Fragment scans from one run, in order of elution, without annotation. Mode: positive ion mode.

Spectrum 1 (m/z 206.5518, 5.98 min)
Ion m/z | Height %
105.031 | 100
197.006 | 87
178.997 | 39
160.988 | 21
95.048 | 20
150.981 | 15
106.035 | 9
77.036 | 7
56.968 | 5
199.039 | 5

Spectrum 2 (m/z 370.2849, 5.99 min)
Ion m/z | Height %
149.055 | 100
85.027 | 50
370.285 | 32
105.031 | 21
144.097 | 13
311.212 | 12
125.091 | 8
179.067 | 6
133.099 | 6
111.041 | 5
135.114 | 4
147.113 | 4
95.085 | 4
105.066 | 4
107.084 | 4
153.124 | 4
109.101 | 4
97.100 | 3

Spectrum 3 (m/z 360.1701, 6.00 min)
Ion m/z | Height %
149.054 | 100
105.031 | 38
85.027 | 38
179.067 | 19
163.070 | 19
121.025 | 18
358.280 | 13
150.059 | 10
131.080 | 10
144.097 | 10
93.068 | 10
299.213 | 9
97.064 | 9
109.099 | 8
121.095 | 7
135.112 | 7
167.101 | 6
151.072 | 6

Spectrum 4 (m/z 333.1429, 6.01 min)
Ion m/z | Height %
149.055 | 100
105.031 | 28
150.059 | 11
215.017 | 3
197.006 | 2
106.034 | 2

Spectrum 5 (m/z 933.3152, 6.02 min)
Ion m/z | Height %
619.207 | 100
620.211 | 36
637.218 | 11
621.208 | 11
469.034 | 8
638.221 | 4
622.209 | 2

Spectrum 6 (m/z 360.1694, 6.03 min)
Ion m/z | Height %
149.055 | 100
105.031 | 28
150.058 | 11

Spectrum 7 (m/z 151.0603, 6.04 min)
Ion m/z | Height %
105.032 | 100
95.047 | 32
77.038 | 26
149.055 | 19
106.035 | 17
96.050 | 4
78.041 | 3

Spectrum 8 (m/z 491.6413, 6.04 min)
Ion m/z | Height %
334.087 | 100
149.055 | 62
105.031 | 39
475.093 | 29
371.069 | 13
335.089 | 12
215.016 | 11
389.079 | 10
476.096 | 9
285.056 | 9
197.006 | 7
150.059 | 6
267.046 | 6
178.996 | 4
345.053 | 4
106.034 | 3
273.069 | 3
336.085 | 3

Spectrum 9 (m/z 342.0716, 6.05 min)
Ion m/z | Height %
105.031 | 100
149.055 | 65
283.018 | 21
238.993 | 20
212.978 | 18
150.979 | 17
195.004 | 11
163.071 | 10
168.989 | 9
230.987 | 7
106.034 | 6
150.059 | 6
95.047 | 5
176.995 | 5
265.002 | 4
220.981 | 4
77.038 | 4
194.968 | 4

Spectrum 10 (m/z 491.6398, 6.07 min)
Ion m/z | Height %
334.086 | 100
149.055 | 62
105.031 | 40
475.092 | 30
335.088 | 13
371.069 | 12
215.016 | 11
389.078 | 10
285.055 | 9
476.094 | 8
197.006 | 7
150.058 | 7
267.045 | 6
178.996 | 4
106.035 | 4
345.053 | 3
372.071 | 3
273.068 | 3

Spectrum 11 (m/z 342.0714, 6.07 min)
Ion m/z | Height %
105.031 | 100
149.055 | 65
150.979 | 21
283.017 | 21
212.978 | 16
238.991 | 16
163.069 | 16
195.003 | 9
230.988 | 8
150.058 | 7
106.035 | 6
168.992 | 6
95.046 | 5
141.014 | 5
265.004 | 5
176.992 | 5
284.019 | 4
123.003 | 4

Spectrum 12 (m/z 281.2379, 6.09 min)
Ion m/z | Height %
95.083 | 100
81.068 | 58
133.096 | 48
109.098 | 43
107.083 | 42
119.081 | 37
97.099 | 32
83.085 | 30
93.067 | 30
147.112 | 29
105.066 | 28
91.053 | 25
121.098 | 23
123.111 | 22
69.070 | 19
161.129 | 19
135.112 | 19
175.141 | 18

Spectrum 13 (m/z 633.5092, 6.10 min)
Ion m/z | Height %
149.055 | 100
281.238 | 31
337.093 | 23
299.248 | 23
263.228 | 17
317.125 | 16
245.218 | 11
150.057 | 7
111.114 | 5
282.241 | 5
253.244 | 5
179.136 | 4
165.121 | 4
155.137 | 4
97.098 | 4
105.030 | 4
193.153 | 4
300.251 | 4

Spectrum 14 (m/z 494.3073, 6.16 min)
Ion m/z | Height %
184.066 | 100
334.084 | 48
149.055 | 47
105.031 | 27
104.104 | 23
494.310 | 22
475.090 | 16
285.057 | 11
215.016 | 10
150.058 | 10
86.094 | 9
492.286 | 9
371.070 | 9
335.085 | 9
491.288 | 6
124.996 | 6
185.069 | 6
267.044 | 6

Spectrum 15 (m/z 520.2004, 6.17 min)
Ion m/z | Height %
149.055 | 100
105.030 | 10
150.058 | 10
193.079 | 8
337.117 | 5
99.042 | 3
517.299 | 2

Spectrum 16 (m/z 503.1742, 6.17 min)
Ion m/z | Height %
149.055 | 100
105.030 | 13
150.058 | 11
193.079 | 6
99.041 | 3
337.117 | 3

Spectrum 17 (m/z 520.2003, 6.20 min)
Ion m/z | Height %
149.055 | 100
184.067 | 16
150.058 | 10
105.030 | 10
193.079 | 6
337.115 | 4
99.042 | 3
517.292 | 3

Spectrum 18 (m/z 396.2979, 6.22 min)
Ion m/z | Height %
396.297 | 100
85.027 | 93
144.097 | 23
95.083 | 8
217.188 | 7
373.214 | 7
109.097 | 6
235.199 | 6
81.068 | 5
135.112 | 5
277.093 | 5
121.097 | 5
149.055 | 4
147.112 | 4
133.095 | 4
355.203 | 4
105.066 | 4
119.082 | 3

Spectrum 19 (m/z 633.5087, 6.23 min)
Ion m/z | Height %
299.249 | 100
281.238 | 54
149.055 | 49
263.227 | 34
279.222 | 23
155.139 | 19
337.094 | 17
245.219 | 17
300.252 | 17
253.243 | 15
297.233 | 14
141.123 | 13
123.113 | 13
317.258 | 11
161.128 | 11
165.122 | 11
97.099 | 10
109.098 | 10

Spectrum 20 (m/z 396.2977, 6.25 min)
Ion m/z | Height %
85.027 | 100
396.298 | 98
144.097 | 21
95.082 | 11
149.055 | 8
109.097 | 7
147.112 | 7
217.187 | 6
86.030 | 6
355.202 | 6
123.115 | 5
373.215 | 5
235.197 | 5
175.141 | 5
105.065 | 5
121.097 | 5
119.082 | 5
83.086 | 4

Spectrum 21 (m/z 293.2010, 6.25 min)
Ion m/z | Height %
151.107 | 100
293.201 | 66
95.046 | 27
152.110 | 12
163.107 | 8
121.062 | 7
165.122 | 6
119.082 | 6
81.068 | 6
93.068 | 5
145.096 | 5
109.062 | 5
131.079 | 4
177.121 | 4
105.067 | 4
107.084 | 4
223.124 | 4
137.093 | 4

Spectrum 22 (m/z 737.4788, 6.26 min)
Ion m/z | Height %
737.477 | 100
734.294 | 6
735.303 | 2
735.430 | 2
674.274 | 2
282.273 | 2
421.243 | 2
337.098 | 1
423.215 | 1
734.421 | 1
393.214 | 1
422.206 | 1
614.254 | 1
245.131 | 1
135.078 | 1
373.207 | 1
109.061 | 1
733.288 | 1

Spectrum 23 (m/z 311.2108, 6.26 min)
Ion m/z | Height %
149.055 | 100
105.030 | 33
293.200 | 25
148.071 | 6
294.206 | 5
95.083 | 5
107.083 | 4
109.098 | 4
140.988 | 4
81.067 | 4
95.047 | 3
121.099 | 3
165.120 | 3
93.067 | 3
295.217 | 3
122.979 | 3
247.196 | 2
277.202 | 2

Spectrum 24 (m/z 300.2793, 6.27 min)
Ion m/z | Height %
282.269 | 100
252.260 | 47
264.259 | 42
283.273 | 19
95.083 | 11
265.262 | 8
253.262 | 7
79.053 | 7
81.069 | 6
83.084 | 5
82.063 | 5
93.066 | 5
107.082 | 4
67.053 | 4
121.098 | 3
109.097 | 3
262.245 | 3
97.099 | 3

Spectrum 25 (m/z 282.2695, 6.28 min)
Ion m/z | Height %
282.269 | 100
264.259 | 40
252.261 | 40
95.083 | 11
83.084 | 10
253.263 | 9
109.099 | 8
107.083 | 7
93.068 | 6
265.261 | 6
81.070 | 6
79.051 | 5
67.055 | 4
262.243 | 4
82.062 | 4
95.047 | 4
97.099 | 4
105.033 | 3

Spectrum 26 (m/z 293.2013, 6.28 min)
Ion m/z | Height %
151.107 | 100
293.201 | 74
95.046 | 24
165.121 | 10
107.045 | 8
152.110 | 8
105.067 | 8
81.033 | 7
149.092 | 7
145.095 | 7
95.083 | 7
163.106 | 6
93.068 | 5
121.098 | 5
131.081 | 5
91.050 | 5
119.082 | 5
123.078 | 4

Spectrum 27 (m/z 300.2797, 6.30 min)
Ion m/z | Height %
282.270 | 100
264.259 | 47
252.260 | 47
283.272 | 21
95.082 | 11
253.264 | 10
79.053 | 9
81.068 | 8
265.264 | 7
93.067 | 7
82.062 | 6
107.082 | 5
121.096 | 5
262.245 | 5
83.084 | 4
109.097 | 4
69.068 | 3
91.052 | 3

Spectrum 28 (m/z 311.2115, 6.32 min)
Ion m/z | Height %
149.055 | 100
105.030 | 48
293.201 | 27
164.101 | 11
165.105 | 9
192.131 | 8
193.135 | 8
109.097 | 5
93.068 | 5
135.113 | 5
236.231 | 4
111.042 | 4
91.054 | 4
107.083 | 4
149.089 | 4
275.191 | 3
291.203 | 3
95.083 | 3

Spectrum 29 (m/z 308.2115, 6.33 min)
Ion m/z | Height %
164.101 | 100
192.132 | 99
293.200 | 18
290.202 | 17
165.103 | 10
262.207 | 10
193.134 | 9
178.117 | 9
125.093 | 8
81.070 | 8
135.076 | 8
107.083 | 6
83.084 | 6
138.124 | 6
105.068 | 6
288.187 | 6
79.053 | 5
133.095 | 5

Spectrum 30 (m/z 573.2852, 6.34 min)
Ion m/z | Height %
313.263 | 100
314.266 | 20
155.005 | 15
337.094 | 12
261.101 | 6
98.981 | 5
261.026 | 4
173.015 | 4
335.063 | 3
239.229 | 3
109.097 | 3
315.269 | 2

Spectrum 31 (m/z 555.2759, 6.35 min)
Ion m/z | Height %
155.005 | 100
313.263 | 32
553.313 | 20
98.983 | 19
555.277 | 14
553.191 | 11
149.091 | 10
239.230 | 10
151.108 | 10
147.111 | 9
227.117 | 9
552.305 | 9
125.092 | 9
189.103 | 9
191.102 | 9
121.098 | 9
155.102 | 8
163.106 | 8

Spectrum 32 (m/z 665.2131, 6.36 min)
Ion m/z | Height %
351.108 | 100
337.092 | 77
352.111 | 22
338.096 | 16
353.115 | 3
339.099 | 2
335.114 | 2

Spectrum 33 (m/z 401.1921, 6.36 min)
Ion m/z | Height %
401.194 | 100
345.132 | 35
149.054 | 20
399.294 | 15
105.030 | 11
289.070 | 10
346.136 | 7
271.061 | 7
163.070 | 5
221.072 | 5
133.096 | 5
178.995 | 5
173.109 | 5
109.095 | 5
150.057 | 3

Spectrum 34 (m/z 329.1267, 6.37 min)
Ion m/z | Height %
149.055 | 100
163.070 | 82
119.045 | 52
105.031 | 27
150.058 | 6
164.074 | 6
120.050 | 4
91.052 | 3
125.094 | 2
109.060 | 2

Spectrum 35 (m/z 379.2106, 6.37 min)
Ion m/z | Height %
175.009 | 100
193.020 | 16
249.080 | 8
176.013 | 6
105.029 | 3
267.147 | 2

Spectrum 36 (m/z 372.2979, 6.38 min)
Ion m/z | Height %
85.026 | 100
372.298 | 60
313.226 | 19
144.097 | 12
211.199 | 6
149.055 | 6
86.029 | 5
109.098 | 3
95.083 | 3
314.228 | 3
105.032 | 2
121.097 | 2

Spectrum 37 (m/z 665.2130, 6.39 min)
Ion m/z | Height %
351.108 | 100
337.093 | 85
352.112 | 23
663.408 | 22
338.097 | 13
133.082 | 3
353.114 | 3
371.197 | 2
335.113 | 2
353.183 | 2
349.220 | 2

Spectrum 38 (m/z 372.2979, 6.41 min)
Ion m/z | Height %
85.026 | 100
372.297 | 53
144.097 | 16
313.226 | 15
211.197 | 5
149.053 | 4
86.031 | 3
109.097 | 3

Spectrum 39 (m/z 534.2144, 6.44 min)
Ion m/z | Height %
149.054 | 100
150.058 | 11
193.079 | 10
105.030 | 10
351.132 | 3
113.056 | 3

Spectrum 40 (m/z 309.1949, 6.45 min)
Ion m/z | Height %
165.085 | 100
193.116 | 20
179.100 | 10
166.089 | 8
151.107 | 5
263.192 | 5
291.186 | 4
135.076 | 4
149.054 | 3
245.180 | 3
105.030 | 3
123.040 | 3
93.068 | 3
107.082 | 3
153.087 | 2

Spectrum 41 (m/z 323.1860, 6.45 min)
Ion m/z | Height %
136.995 | 100
155.005 | 14
109.002 | 12
211.065 | 4
137.999 | 3

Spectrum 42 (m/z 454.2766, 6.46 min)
Ion m/z | Height %
313.262 | 100
314.266 | 20
282.269 | 15
155.006 | 4
283.273 | 4
98.981 | 3
85.099 | 3
239.228 | 3
216.057 | 2
95.084 | 2

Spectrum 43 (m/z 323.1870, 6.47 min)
Ion m/z | Height %
136.995 | 100
155.005 | 14
109.001 | 13
211.065 | 4
137.998 | 3

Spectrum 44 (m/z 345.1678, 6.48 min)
Ion m/z | Height %
345.168 | 100
105.031 | 80
163.070 | 78
289.108 | 54
233.044 | 19
215.037 | 12
164.072 | 10
106.035 | 9
149.092 | 8
125.091 | 8
290.112 | 7
133.095 | 5
151.144 | 5
116.985 | 5

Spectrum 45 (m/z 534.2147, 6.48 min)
Ion m/z | Height %
149.054 | 100
150.058 | 12
193.078 | 11
105.030 | 10
351.131 | 4
531.344 | 4
113.055 | 3
417.139 | 2
531.260 | 2

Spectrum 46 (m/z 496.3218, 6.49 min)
Ion m/z | Height %
184.066 | 100
104.104 | 23
496.322 | 20
185.070 | 6
124.996 | 6
313.262 | 4
86.094 | 4
478.312 | 4
258.100 | 3

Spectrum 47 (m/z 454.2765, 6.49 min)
Ion m/z | Height %
313.262 | 100
314.265 | 20
282.269 | 16
155.004 | 4
239.229 | 3
283.272 | 3
95.084 | 3
315.267 | 3
109.097 | 3

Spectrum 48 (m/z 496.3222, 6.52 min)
Ion m/z | Height %
184.067 | 100
104.104 | 26
496.323 | 17
124.996 | 7
185.070 | 6
86.095 | 6
313.262 | 5
478.313 | 4
258.101 | 3

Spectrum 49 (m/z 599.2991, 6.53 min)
Ion m/z | Height %
339.278 | 100
340.282 | 24
155.005 | 14
265.243 | 4
173.015 | 4
261.027 | 4
335.063 | 4
98.982 | 4
341.285 | 3
135.112 | 2
247.235 | 2

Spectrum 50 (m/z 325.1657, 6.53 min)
Ion m/z | Height %
156.984 | 100
98.981 | 53
138.974 | 45
136.995 | 24
110.980 | 20
149.056 | 17
143.102 | 12
323.292 | 12
105.030 | 11
137.054 | 8
95.084 | 7
81.068 | 6
215.014 | 6
179.078 | 5
213.042 | 5
155.004 | 5
158.989 | 4
305.284 | 4

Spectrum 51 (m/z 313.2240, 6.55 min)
Ion m/z | Height %
149.055 | 100
105.030 | 34
313.224 | 13
150.058 | 5
125.055 | 3
106.034 | 2

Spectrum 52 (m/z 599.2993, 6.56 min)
Ion m/z | Height %
339.277 | 100
340.281 | 25
155.005 | 16
261.100 | 14
365.122 | 13
265.241 | 5
98.981 | 5
341.285 | 4
335.064 | 4
173.014 | 3
261.029 | 3
163.069 | 3
597.316 | 3

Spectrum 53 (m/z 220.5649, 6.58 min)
Ion m/z | Height %
215.015 | 100
105.030 | 71
197.004 | 60
178.994 | 31
160.985 | 19
150.979 | 13
95.046 | 12
168.987 | 7
216.018 | 6
77.032 | 6
106.036 | 5
198.006 | 4
212.977 | 4
217.067 | 4
116.999 | 4
165.988 | 3
217.025 | 3
218.999 | 3

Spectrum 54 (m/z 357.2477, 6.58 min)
Ion m/z | Height %
163.069 | 100
105.030 | 85
357.249 | 48
164.073 | 7
106.034 | 4

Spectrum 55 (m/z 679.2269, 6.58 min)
Ion m/z | Height %
337.092 | 100
365.123 | 63
338.095 | 21
366.126 | 13
335.178 | 4
339.098 | 3
353.188 | 2
677.314 | 2

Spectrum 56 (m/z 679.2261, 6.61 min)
Ion m/z | Height %
337.092 | 100
365.122 | 60
338.095 | 21
366.126 | 13
335.205 | 4
676.880 | 4
676.382 | 3
339.099 | 2

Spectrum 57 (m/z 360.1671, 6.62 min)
Ion m/z | Height %
105.030 | 100
163.069 | 98
215.014 | 12
106.033 | 7
197.005 | 7
164.072 | 7
358.250 | 3
178.995 | 2
95.047 | 2

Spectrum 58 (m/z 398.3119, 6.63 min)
Ion m/z | Height %
85.026 | 100
398.313 | 84
144.097 | 16
339.241 | 12
149.053 | 7
219.204 | 6
86.028 | 6
135.111 | 6
237.211 | 6
163.072 | 6
95.083 | 5
197.005 | 5
215.016 | 5
109.097 | 5
137.128 | 5
93.067 | 4
105.031 | 4
163.144 | 4

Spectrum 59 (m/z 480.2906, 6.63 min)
Ion m/z | Height %
339.277 | 100
149.054 | 33
340.280 | 32
313.264 | 23
308.280 | 20
105.031 | 14
163.068 | 14
233.070 | 11
95.084 | 10
477.293 | 10
197.122 | 8
147.111 | 8
308.211 | 8
478.300 | 7
104.103 | 7
135.112 | 7
151.105 | 6
155.004 | 6

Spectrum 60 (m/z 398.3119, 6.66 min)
Ion m/z | Height %
85.026 | 100
398.312 | 89
339.240 | 18
144.096 | 14
135.111 | 6
237.214 | 5
219.204 | 5
95.083 | 5
340.240 | 5
105.031 | 4
121.097 | 4
149.127 | 4
163.142 | 4
86.030 | 4
123.113 | 3
111.077 | 3
109.096 | 2
139.106 | 2

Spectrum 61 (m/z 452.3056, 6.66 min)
Ion m/z | Height %
155.064 | 100
163.127 | 44
145.118 | 28
317.184 | 22
157.080 | 21
173.074 | 18
89.057 | 18
217.099 | 16
255.152 | 14
111.041 | 13
261.123 | 10
101.093 | 9
107.068 | 8
156.067 | 7
164.130 | 5
318.186 | 5
163.069 | 4
113.055 | 3

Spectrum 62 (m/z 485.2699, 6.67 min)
Ion m/z | Height %
313.262 | 100
314.265 | 23
155.005 | 12
98.981 | 7
173.016 | 4
104.104 | 4
184.066 | 3
239.229 | 3
482.343 | 3
437.172 | 3
419.163 | 3
315.268 | 3
95.083 | 3
247.049 | 2

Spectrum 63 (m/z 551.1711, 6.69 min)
Ion m/z | Height %
149.054 | 100
105.030 | 11
150.058 | 10
193.078 | 7

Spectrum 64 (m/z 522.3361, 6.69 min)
Ion m/z | Height %
184.066 | 100
104.104 | 24
522.337 | 21
185.070 | 6
339.278 | 5
86.095 | 5
124.995 | 5
504.326 | 4
258.101 | 3

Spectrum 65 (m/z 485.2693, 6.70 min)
Ion m/z | Height %
313.262 | 100
314.265 | 22
155.005 | 12
419.162 | 10
437.172 | 7
98.982 | 6
184.066 | 5
173.015 | 4
104.104 | 4
95.082 | 4
482.341 | 3
315.269 | 3
85.100 | 3
401.153 | 3
239.227 | 2

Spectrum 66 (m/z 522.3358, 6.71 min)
Ion m/z | Height %
184.066 | 100
104.104 | 29
522.335 | 23
105.030 | 7
163.069 | 7
185.070 | 6
503.119 | 5
339.277 | 5
124.995 | 5
362.115 | 5
504.328 | 4
258.097 | 4
86.094 | 4
519.306 | 2

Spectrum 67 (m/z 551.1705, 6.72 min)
Ion m/z | Height %
149.054 | 100
105.030 | 11
150.058 | 10
193.078 | 7
163.070 | 7
333.083 | 3
548.359 | 2

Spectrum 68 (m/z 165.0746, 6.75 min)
Ion m/z | Height %
105.032 | 100
95.046 | 30
77.037 | 25
106.034 | 17
96.049 | 4
78.040 | 2

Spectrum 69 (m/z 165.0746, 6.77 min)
Ion m/z | Height %
105.032 | 100
95.046 | 33
77.037 | 23
106.035 | 17
96.050 | 3
78.040 | 2

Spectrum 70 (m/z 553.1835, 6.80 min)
Ion m/z | Height %
553.183 | 100
333.081 | 28
431.151 | 17
163.069 | 12
149.054 | 11
105.030 | 8
106.046 | 6
334.082 | 5
89.057 | 4
150.056 | 3
164.071 | 3
107.081 | 3
551.312 | 3
432.151 | 3
399.093 | 2
133.081 | 2
362.115 | 2
503.113 | 2

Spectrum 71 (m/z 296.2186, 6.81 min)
Ion m/z | Height %
151.106 | 100
215.014 | 70
81.032 | 62
165.121 | 49
95.046 | 44
133.096 | 43
105.065 | 42
107.081 | 41
197.005 | 36
277.206 | 32
79.053 | 29
147.110 | 27
119.081 | 25
93.067 | 25
109.097 | 21
91.052 | 20
97.061 | 19
83.047 | 19

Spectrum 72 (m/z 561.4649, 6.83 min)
Ion m/z | Height %
561.466 | 100
133.081 | 19
121.060 | 16
559.358 | 15
89.057 | 15
543.456 | 13
95.083 | 11
247.195 | 10
124.075 | 10
165.085 | 9
321.263 | 8
307.251 | 7
163.070 | 7
73.027 | 7
405.352 | 7
449.344 | 7
109.097 | 7
177.106 | 6

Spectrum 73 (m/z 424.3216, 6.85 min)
Ion m/z | Height %
424.323 | 100
85.025 | 53
144.095 | 13
165.083 | 7
95.082 | 5
109.095 | 4
337.189 | 4
123.113 | 4
97.096 | 4
121.096 | 3
147.109 | 3
163.066 | 3
365.253 | 3
180.982 | 2
105.028 | 2
135.112 | 2
145.097 | 2
205.110 | 2

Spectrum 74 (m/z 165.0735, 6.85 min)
Ion m/z | Height %
105.031 | 100
95.045 | 31
77.036 | 23
106.033 | 16
96.049 | 4
78.040 | 2

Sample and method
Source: Homo sapiens
Acquired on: maXis
Preparation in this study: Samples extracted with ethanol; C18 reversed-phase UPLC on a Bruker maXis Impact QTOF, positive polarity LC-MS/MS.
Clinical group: healthy late preterm infant
Method: C18 RP-UPLC maXis Impact positive mode
Material: feces
